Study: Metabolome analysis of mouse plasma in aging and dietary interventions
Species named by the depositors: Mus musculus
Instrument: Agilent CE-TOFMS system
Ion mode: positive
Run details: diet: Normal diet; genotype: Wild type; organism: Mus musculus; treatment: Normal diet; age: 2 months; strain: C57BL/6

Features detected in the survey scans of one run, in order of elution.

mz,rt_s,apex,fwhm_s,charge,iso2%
67.271,9,2.9e3,7,-,-
65.991,11,9.2e3,5,-,-
66.024,11,9.0e3,9,-,-
64.018,11,3.6e3,13,-,-
93.052,17,2.9e3,15,-,-
107.069,18,3.7e3,7,-,-
297.239,18,2.6e3,5,-,-
87.042,19,2.7e3,11,-,-
66.747,20,3.9e3,5,-,-
425.219,22,7.1e3,12,-,-
66.634,22,4.7e3,4,-,-
297.245,22,2.6e3,10,-,-
68.021,24,3.7e3,15,-,-
67.021,25,3.3e3,5,-,-
135.002,26,2.9e3,7,-,-
66.465,26,5.7e3,6,-,-
425.213,28,6.5e3,15,-,-
151.096,30,3.8e3,22,-,-
297.239,30,2.9e3,28,-,-
66.371,31,6.2e3,3,-,-
67.199,31,3.1e3,3,-,-
66.926,32,3.4e3,5,-,-
67.323,32,2.6e3,4,-,-
65.921,33,9.7e3,5,-,-
97.207,34,3.6e3,5,-,-
87.080,34,2.5e3,11,-,-
66.846,34,3.6e3,7,-,-
83.149,34,3.0e3,27,-,-
66.498,36,5.1e3,6,-,-
66.230,37,8.2e3,9,-,-
65.790,38,1.2e4,5,-,-
93.049,38,2.9e3,4,-,-
162.991,38,2.9e3,5,-,-
134.997,39,3.4e3,6,-,-
74.136,40,2.5e3,3,-,-
197.229,41,2.7e3,52,-,-
425.220,42,6.2e3,5,-,-
97.211,43,2.5e3,8,-,-
162.996,44,3.1e3,17,-,-
107.073,44,4.4e3,35,-,-
